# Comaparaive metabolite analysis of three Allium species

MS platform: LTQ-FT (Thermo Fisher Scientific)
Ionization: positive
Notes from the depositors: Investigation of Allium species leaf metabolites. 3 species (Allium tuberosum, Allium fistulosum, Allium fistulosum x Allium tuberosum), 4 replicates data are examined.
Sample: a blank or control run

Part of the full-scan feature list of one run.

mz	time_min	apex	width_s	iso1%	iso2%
224.012	30.85	1.2e5	50	-	-
235.180	30.91	3.0e5	16	17	-
241.075	30.96	2.4e5	7	-	-
282.101	30.96	1.1e5	24	-	-
224.012	30.96	1.0e5	10	-	-
241.074	31.11	2.7e5	12	-	-
241.075	31.17	2.6e5	7	-	-
224.012	31.25	1.1e5	19	-	-
235.180	31.39	3.0e5	34	-	-
282.101	31.42	1.0e5	12	13	-
282.101	31.54	1.1e5	36	12	-
224.012	31.57	1.1e5	9	-	-
241.074	31.68	2.7e5	16	6	21
235.180	31.74	3.4e5	37	-	-
224.012	31.77	1.3e5	31	-	-
241.074	31.89	2.6e5	6	-	-
224.012	31.99	1.3e5	12	-	-
241.075	32.07	2.6e5	7	-	-
224.012	32.13	1.3e5	41	-	-
241.074	32.19	2.9e5	39	-	-
235.181	32.25	2.7e5	7	-	-
235.180	32.40	3.1e5	30	-	-
609.290	32.43	9.6e4	975	-	-
316.092	32.52	8.7e4	94	15	-
224.012	32.58	1.4e5	16	-	-
235.181	32.67	3.0e5	7	19	-
380.032	32.67	1.6e5	65	-	-
241.074	32.70	3.0e5	27	7	-
224.012	32.73	1.5e5	12	-	-
235.180	32.79	3.1e5	20	19	-
316.093	32.79	9.8e4	27	-	-
224.012	32.84	1.2e5	7	-	-
282.101	32.87	1.4e5	55	-	-
378.036	32.90	3.3e5	7	-	-
224.012	33.02	1.2e5	9	-	-
609.289	33.06	9.6e4	20	-	-
241.074	33.08	3.3e5	30	-	-
224.012	33.11	1.5e5	24	-	-
241.074	33.36	3.2e5	13	-	-
282.101	33.36	1.5e5	7	-	-
224.012	33.36	1.4e5	14	-	-
235.180	33.38	3.2e5	45	-	-
241.074	33.50	3.6e5	16	-	-
282.101	33.53	1.6e5	45	-	-
235.180	33.66	3.2e5	35	-	-
282.101	33.66	1.5e5	11	-	-
224.012	33.72	1.3e5	7	-	-
241.075	33.90	3.2e5	7	-	-
223.064	33.90	7.3e4	30	-	-
241.074	33.99	3.5e5	24	-	-
235.181	34.02	3.1e5	7	-	-
224.012	34.02	1.6e5	41	7	-
282.101	34.02	1.5e5	7	-	-
241.074	34.15	3.4e5	17	-	-
282.101	34.15	1.6e5	33	-	-
316.092	34.15	9.4e4	62	-	-
317.090	34.21	6.6e4	151	-	-
235.181	34.33	2.6e5	8	17	-
235.180	34.39	2.9e5	11	-	-
241.074	34.42	3.9e5	21	-	-
241.075	34.49	3.6e5	7	-	-
224.012	34.49	1.5e5	32	-	-
223.064	34.55	7.2e4	32	-	-
235.181	34.58	2.7e5	8	-	-
235.180	34.64	3.0e5	17	-	-
223.064	34.67	7.5e4	11	-	-
241.075	34.83	3.4e5	11	-	-
810.399	34.83	6.8e4	21	-	-
235.180	34.86	3.2e5	32	15	-
224.012	34.89	1.7e5	24	-	-
241.074	34.92	3.9e5	11	-	-
241.074	35.11	4.1e5	15	-	-
282.101	35.20	1.9e5	52	-	-
534.052	35.20	1.1e5	243	-	-
241.075	35.23	3.4e5	7	8	18
224.012	35.32	1.7e5	26	-	-
608.071	35.32	7.4e4	205	-	-
235.180	35.36	3.3e5	22	14	-
223.064	35.36	7.2e4	11	-	-
282.101	35.42	1.4e5	7	-	-
223.064	35.42	7.8e4	15	-	-
241.075	35.45	3.9e5	13	-	-
224.012	35.48	1.5e5	7	-	-
223.064	35.66	6.6e4	17	-	-
241.074	35.73	3.8e5	15	-	-
224.012	35.73	1.6e5	15	5	-
235.181	35.79	2.8e5	7	-	-
224.012	35.82	1.2e5	9	6	-
235.180	35.85	3.2e5	19	-	-
317.090	35.85	7.7e4	89	23	-
469.353	36.00	6.8e4	277	-	-
235.180	36.03	3.5e5	18	-	-
380.032	36.03	1.8e5	211	-	-
316.092	36.03	1.2e5	70	-	-
609.259	36.03	6.7e4	53	-	-
224.012	36.09	8.2e4	7	-	-
379.038	36.13	8.1e4	429	-	-
224.012	36.22	8.2e4	11	-	-
235.180	36.25	3.8e5	13	16	-
235.181	36.37	3.4e5	7	15	-
235.180	36.46	3.5e5	28	-	-
235.180	36.49	3.5e5	8	-	-
609.290	36.57	8.9e4	12	-	-
254.089	36.63	1.1e6	8	2	-
378.036	36.63	2.5e5	8	-	-
605.088	36.63	2.0e5	13	28	-
861.358	36.63	1.9e5	17	52	-
658.162	36.63	1.9e5	13	101	-
253.086	36.66	7.6e6	13	2	-
505.164	36.66	2.3e6	10	49	4
254.089	36.66	1.4e6	13	2	-
294.112	36.66	7.4e4	7	-	-
253.088	36.68	8.0e5	13	3	3
253.084	36.68	6.4e5	12	13	4
266.232	36.71	1.2e5	12	-	-
249.206	36.74	9.7e4	8	-	-
266.232	36.82	2.3e5	8	-	-
249.206	36.88	1.6e5	17	17	-
266.233	36.90	2.3e5	7	27	-
235.180	36.93	3.5e5	22	-	-
266.233	36.96	2.0e5	9	-	-
380.033	36.96	1.6e5	9	-	-
317.090	36.96	7.7e4	36	-	-
629.193	37.02	7.6e4	43	-	-
390.111	37.05	8.5e4	36	-	-
235.180	37.28	3.7e5	19	16	-
224.012	37.34	8.3e4	41	-	-
235.180	37.37	3.9e5	11	16	-
224.012	37.46	6.6e4	15	-	-
315.096	37.67	6.7e4	40	-	-
235.181	37.85	3.5e5	7	-	-
380.032	37.85	1.9e5	77	-	-
377.041	37.85	6.6e4	219	-	-
224.012	37.88	7.8e4	29	-	-
235.180	37.91	4.2e5	40	-	-
540.612	37.94	8.2e4	88	-	-
235.181	38.12	3.9e5	7	12	-
235.180	38.24	4.2e5	14	-	-
609.291	38.24	1.1e5	16	-	-
317.090	38.27	9.4e4	74	-	-
235.181	38.36	3.9e5	7	17	-
224.012	38.36	8.0e4	22	-	-
235.180	38.42	4.2e5	7	16	-
235.181	38.48	3.9e5	7	-	-
1118.724	38.48	8.5e4	418	-	-
540.613	38.57	7.6e4	47	-	-
315.096	38.63	7.0e4	16	-	-
235.180	38.72	4.3e5	11	-	-
224.012	38.78	7.2e4	7	-	-
316.093	38.84	1.6e5	133	9	-
540.947	38.84	7.8e4	168	-	-
224.012	38.84	7.8e4	7	-	-
224.012	39.00	7.1e4	18	-	-
235.180	39.06	4.2e5	25	18	-
316.093	39.09	1.7e5	20	-	-
235.181	39.38	4.3e5	23	-	-
224.012	39.41	8.7e4	56	-	-
235.181	39.51	4.4e5	18	-	-
315.096	39.54	8.4e4	11	-	-
316.093	39.75	1.8e5	29	-	-
537.150	39.77	1.3e5	30	-	-
480.157	39.77	7.4e4	207	-	-
315.096	39.80	7.9e4	16	-	-
235.181	39.89	4.5e5	7	-	-
235.181	39.98	4.6e5	27	15	-
316.093	40.01	1.9e5	14	11	-
540.947	40.04	6.6e4	54	-	-
235.181	40.07	4.3e5	9	13	-
235.180	40.13	4.6e5	7	12	-
315.094	40.19	8.7e5	14	-	-
224.012	40.19	8.2e4	60	-	-
317.090	40.22	1.2e5	101	-	-
236.184	40.25	6.8e4	18	-	-
315.093	40.37	9.2e5	23	-	-
235.181	40.40	4.6e5	18	-	-
235.181	40.58	4.8e5	27	16	-
810.903	40.58	8.2e4	62	-	-
379.038	40.61	9.6e4	242	-	-
391.109	40.64	7.3e4	62	-	-
236.185	40.73	6.9e4	9	-	-
315.094	40.84	8.9e5	11	-	-
224.012	41.05	7.6e4	11	-	-
315.094	41.08	9.0e5	7	-	-
391.109	41.08	8.0e4	32	-	-
540.947	41.08	6.6e4	48	60	-
235.181	41.11	4.8e5	9	16	-
316.093	41.11	2.0e5	64	-	-
315.094	41.14	8.9e5	11	-	-
224.012	41.31	6.6e4	11	-	-
464.130	41.40	9.5e4	151	-	-
235.181	41.43	5.4e5	12	-	-
391.109	41.43	8.4e4	51	-	-
224.012	41.64	6.8e4	67	-	-
463.131	41.69	3.6e5	198	-	-
235.181	41.72	4.9e5	23	-	-
390.112	41.72	1.5e5	264	-	-
315.093	41.84	1.0e6	16	22	-
465.128	41.93	7.9e4	72	-	-
317.090	41.96	1.3e5	106	-	-
469.354	41.96	7.8e4	224	-	-
